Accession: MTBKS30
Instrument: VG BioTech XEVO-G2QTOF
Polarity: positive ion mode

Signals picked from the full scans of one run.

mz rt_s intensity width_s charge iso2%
190.954 567 1.9e2 2 - -
106.085 567 1.6e2 1 - -
160.096 567 1.5e2 2 - -
186.956 567 1.4e2 4 - -
129.513 567 1.2e2 3 - -
112.519 568 3.8e2 3 - -
131.532 568 2.7e2 2 - -
156.994 568 1.4e2 2 - -
141.986 568 2.9e2 1 - -
221.973 568 1.3e2 3 - -
326.380 568 1.4e2 2 - -
182.962 569 2.1e2 3 - -
153.128 569 1.7e2 4 - -
251.137 569 1.2e2 3 - -
176.093 569 1.4e2 8 - -
281.246 569 2.6e2 3 - -
130.049 569 1.4e2 6 - -
195.995 569 1.4e2 2 - -
158.958 569 1.8e2 3 - -
156.989 570 2.6e2 1 - -
121.065 570 1.3e2 4 - -
101.069 570 1.2e2 8 - -
284.907 570 1.8e2 4 - -
143.959 570 1.4e2 4 - -
449.106 570 1.3e2 5 - -
256.919 570 1.2e2 3 - -
130.054 570 1.2e2 3 - -
171.147 571 1.7e2 3 - -
156.993 571 1.6e2 3 - -
255.232 572 3.1e2 8 - -
140.998 572 2.1e2 3 - -
297.244 572 1.7e2 5 - -
94.043 572 1.3e2 2 - -
279.232 572 3.0e2 6 - -
163.042 572 2.1e2 3 - -
284.910 572 1.9e2 1 - -
85.077 573 1.4e2 7 - -
158.961 573 3.0e2 3 - -
223.989 573 3.1e2 4 - -
163.038 574 2.6e2 10 - -
110.020 574 2.3e2 2 - -
114.016 574 1.8e2 5 - -
449.095 574 1.3e2 2 - -
190.958 574 2.1e2 5 - -
195.993 575 2.0e2 6 - -
91.506 575 1.9e2 3 - -
283.259 575 1.9e2 2 - -
113.016 575 3.9e2 11 - -
90.500 575 3.1e2 1 - -
251.136 575 2.0e2 3 - -
131.533 575 3.1e2 1 - -
284.917 575 2.1e2 2 - -
99.511 576 2.0e2 1 - -
142.988 576 1.6e2 2 - -
221.972 576 2.4e2 2 - -
141.978 576 2.2e2 2 - -
129.517 576 1.2e2 1 - -
142.991 576 1.2e2 1 - -
279.226 577 1.9e2 3 - -
148.057 577 1.3e2 2 - -
281.247 577 2.3e2 7 - -
188.955 577 1.9e2 2 - -
171.148 577 1.6e2 3 - -
169.975 577 1.4e2 2 - -
149.930 577 2.1e2 3 - -
153.125 577 1.5e2 2 - -
160.096 578 1.2e2 2 - -
195.997 578 1.5e2 3 - -
286.900 578 1.4e2 1 - -
102.130 578 1.2e2 2 - -
94.045 578 1.6e2 1 - -
256.918 578 1.6e2 5 - -
284.913 579 1.5e2 1 - -
85.075 579 1.5e2 3 - -
130.051 579 1.4e2 5 - -
143.957 579 1.4e2 2 - -
114.019 579 2.0e2 1 - -
147.930 579 1.9e2 1 - -
112.520 579 3.6e2 2 - -
131.534 579 2.4e2 1 - -
182.961 580 1.8e2 6 - -
284.910 580 1.3e2 1 - -
283.265 580 1.8e2 2 - -
163.041 581 3.2e2 4 - -
188.959 581 2.1e2 2 - -
190.955 581 1.9e2 2 - -
279.235 581 1.7e2 3 - -
148.060 581 1.7e2 2 - -
243.887 581 1.3e2 2 - -
130.049 581 2.0e2 3 - -
279.231 581 2.4e2 3 - -
110.020 583 1.8e2 4 - -
91.501 583 1.9e2 3 - -
186.954 583 1.3e2 2 - -
101.071 583 2.5e2 3 - -
147.930 583 2.0e2 4 - -
142.992 583 1.6e2 3 - -
176.091 583 1.5e2 4 - -
141.983 584 3.8e2 4 - -
112.522 584 1.8e2 1 - -
281.247 584 2.2e2 1 - -
149.933 584 1.8e2 2 - -
284.913 585 2.0e2 3 - -
279.234 585 2.0e2 3 - -
149.929 585 1.7e2 5 - -
160.098 585 1.3e2 2 - -
132.532 585 1.2e2 2 - -
114.015 585 1.8e2 3 - -
148.063 585 1.3e2 4 - -
113.018 585 2.6e2 4 - -
131.532 585 2.6e2 6 - -
165.983 586 1.6e2 2 - -
354.407 586 1.9e2 1 - -
295.219 586 1.2e2 3 - -
91.500 586 2.8e2 1 - -
130.049 586 2.0e2 3 - -
153.125 586 1.4e2 3 - -
102.033 587 1.2e2 2 - -
255.230 587 3.1e2 7 1 -
297.241 587 2.0e2 3 - -
190.956 588 2.0e2 3 - -
283.264 588 1.8e2 1 - -
295.227 588 1.3e2 2 - -
185.988 588 1.3e2 2 - -
148.060 588 2.2e2 1 - -
91.504 589 3.0e2 6 - -
110.019 589 1.8e2 2 - -
142.986 589 1.4e2 1 - -
281.246 589 2.3e2 4 - -
171.150 589 1.9e2 1 - -
147.931 589 1.8e2 5 - -
132.529 589 1.8e2 1 - -
130.049 589 1.2e2 2 - -
156.990 589 2.1e2 3 - -
158.960 589 1.7e2 3 - -
176.092 589 1.4e2 1 - -
140.995 589 3.7e2 4 - -
255.233 590 4.1e2 1 1 -
190.954 590 1.4e2 6 - -
199.171 590 1.2e2 1 - -
131.532 591 2.7e2 3 - -
149.929 591 2.5e2 4 - -
176.090 591 1.8e2 1 - -
149.932 591 2.2e2 3 - -
496.342 591 2.1e2 2 - -
142.988 591 1.3e2 4 - -
255.231 591 4.0e2 3 - -
141.985 591 2.7e2 5 - -
85.075 591 1.7e2 3 - -
131.534 592 2.3e2 4 - -
94.045 592 1.4e2 3 - -
163.040 593 2.8e2 9 - -
279.231 593 2.4e2 5 - -
283.262 593 1.9e2 5 - -
335.203 593 1.4e2 2 - -
102.128 593 1.3e2 4 - -
284.911 593 2.2e2 4 - -
153.128 593 1.6e2 5 - -
158.963 594 1.9e2 3 - -
195.992 594 1.7e2 4 - -
160.983 594 1.5e2 8 - -
241.216 595 1.2e2 2 - -
113.017 595 3.9e2 11 - -
147.934 595 1.6e2 4 - -
101.070 595 1.7e2 5 - -
142.983 595 1.7e2 2 - -
165.984 595 1.3e2 2 - -
297.242 595 2.7e2 1 - -
156.993 595 1.5e2 7 - -
144.987 595 1.3e2 2 - -
281.248 596 2.5e2 10 - -
251.139 596 1.5e2 7 - -
283.257 596 1.4e2 2 - -
185.989 596 1.2e2 1 - -
284.914 596 2.6e2 2 - -
101.074 596 1.2e2 2 - -
188.954 596 2.0e2 1 - -
174.959 596 1.3e2 2 - -
115.964 596 1.2e2 5 - -
106.086 596 1.7e2 3 - -
109.521 596 1.6e2 4 - -
156.985 596 1.2e2 2 - -
279.234 596 3.6e2 3 - -
255.233 596 3.4e2 5 - -
158.961 597 1.9e2 3 - -
190.952 597 1.3e2 4 - -
176.090 597 2.7e2 1 - -
158.988 597 1.4e2 3 - -
182.960 597 3.8e2 2 - -
284.911 597 2.3e2 3 - -
142.990 597 1.5e2 2 - -
131.529 597 1.3e2 2 - -
178.990 597 2.0e2 1 - -
256.914 597 1.8e2 4 - -
188.979 597 1.6e2 1 - -
110.020 597 1.4e2 5 - -
113.014 598 2.2e2 2 - -
141.983 598 3.7e2 4 - -
149.023 598 1.3e2 1 - -
91.505 598 3.1e2 3 - -
